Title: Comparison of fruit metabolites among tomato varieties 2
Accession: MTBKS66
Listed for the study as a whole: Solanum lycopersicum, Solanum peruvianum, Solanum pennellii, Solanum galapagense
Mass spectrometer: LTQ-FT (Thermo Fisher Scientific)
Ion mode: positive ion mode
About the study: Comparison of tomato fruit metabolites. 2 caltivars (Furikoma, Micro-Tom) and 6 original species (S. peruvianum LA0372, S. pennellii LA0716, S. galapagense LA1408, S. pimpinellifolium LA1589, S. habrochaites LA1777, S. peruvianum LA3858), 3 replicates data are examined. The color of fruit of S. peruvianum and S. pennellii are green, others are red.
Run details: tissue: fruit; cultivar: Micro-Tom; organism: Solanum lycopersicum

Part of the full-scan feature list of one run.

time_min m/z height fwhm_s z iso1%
32.51 541.281 3.2e4 64 - -
32.51 381.036 2.5e4 21 - -
32.51 551.352 9.0e3 30 - -
32.54 1119.689 5.1e3 25 - -
32.58 812.419 8.9e3 82 - -
32.58 810.447 6.7e3 106 - -
32.62 249.206 2.5e4 23 - -
32.62 309.998 1.5e4 35 - -
32.62 239.212 1.4e4 41 - -
32.62 546.278 9.1e3 13 - -
32.65 377.041 6.6e4 55 - -
32.69 540.954 6.0e3 16 - -
32.72 143.060 6.0e3 40 - -
32.72 235.170 4.2e3 11 - -
32.76 810.381 1.1e4 17 2 99
32.76 215.848 7.0e3 21 - -
32.79 540.947 7.6e4 359 - -
32.79 269.810 8.7e3 53 - -
32.79 269.808 8.4e3 25 - -
32.79 609.311 5.5e3 62 - -
32.83 228.196 3.5e4 8 - -
32.83 378.040 3.0e4 8 1 19
32.83 224.186 1.4e4 92 - -
32.83 235.184 6.1e3 18 - -
32.86 236.184 5.9e4 40 - -
32.86 811.384 5.9e3 10 - -
32.89 470.357 1.2e4 43 - -
32.89 143.118 1.1e4 43 - -
32.89 391.284 9.1e3 102 - -
32.92 610.294 9.4e3 26 - -
32.92 1123.640 5.9e3 45 - -
32.96 235.182 3.1e4 16 - -
32.96 539.621 1.2e4 69 - -
32.96 811.436 7.1e3 22 - -
32.96 611.274 6.9e3 20 - -
32.99 228.196 7.3e4 16 - -
32.99 236.184 5.0e4 14 - -
32.99 249.206 2.4e4 26 - -
33.02 142.098 3.7e4 24 - -
33.02 351.337 2.1e4 8 - -
33.05 198.185 1.1e4 30 - -
33.08 309.998 1.5e4 46 - -
33.12 381.035 1.9e4 26 - -
33.12 382.029 1.3e4 36 - -
33.15 546.278 9.9e3 51 - -
33.15 359.751 9.8e3 34 - -
33.15 610.212 8.2e3 64 - -
33.15 380.042 6.7e3 26 - -
33.18 207.159 8.9e3 22 - -
33.22 612.208 7.6e3 37 - -
33.25 142.098 3.3e4 26 - -
33.25 143.118 8.7e3 30 - -
33.25 1119.692 4.8e3 28 - -
33.29 239.212 1.1e4 28 - -
33.29 1125.685 6.5e3 24 - -
33.29 540.955 5.5e3 16 - -
33.32 382.029 1.4e4 53 - -
33.32 625.275 5.7e3 40 - -
33.35 810.380 1.5e4 24 2 58
33.35 539.607 8.6e3 20 - -
33.35 541.615 6.9e3 29 - -
33.35 811.437 6.3e3 15 - -
33.39 609.299 1.3e4 69 - -
33.39 540.939 1.2e4 37 - -
33.45 198.185 9.8e3 18 - -
33.45 540.621 9.3e3 49 - -
33.45 207.159 8.4e3 24 - -
33.45 228.196 7.8e3 42 - -
33.45 236.178 5.9e3 9 - -
33.48 302.305 3.5e4 8 - -
33.48 541.281 3.1e4 42 - -
33.48 381.036 2.0e4 28 - -
33.48 376.049 3.5e3 13 - -
33.51 377.042 6.5e4 28 - -
33.51 541.616 1.0e4 22 - -
33.51 819.416 7.5e3 34 - -
33.54 1094.568 1.8e4 8 - -
33.54 359.746 9.6e3 36 - -
33.54 198.185 7.6e3 8 - -
33.54 215.848 7.5e3 36 - -
33.54 143.060 6.3e3 50 - -
33.58 271.188 1.0e4 13 - -
33.58 343.266 5.4e3 12 - -
33.61 142.098 3.0e4 25 - -
33.61 811.382 6.3e3 14 - -
33.61 786.585 6.3e3 16 - -
33.64 810.900 3.1e4 247 - -
33.64 783.573 6.5e3 16 - -
33.68 607.265 1.0e4 121 - -
33.68 760.570 5.0e3 29 - -
33.71 610.213 7.4e3 47 - -
33.71 540.955 6.7e3 49 - -
33.71 1125.683 5.9e3 19 - -
33.71 1101.730 5.7e3 18 - -
33.78 469.354 3.7e4 81 - -
33.78 540.938 1.2e4 17 - -
33.78 380.041 6.2e3 44 - -
33.81 810.951 4.5e3 12 - -
33.85 378.040 3.1e4 10 - -
33.85 610.304 3.8e3 15 - -
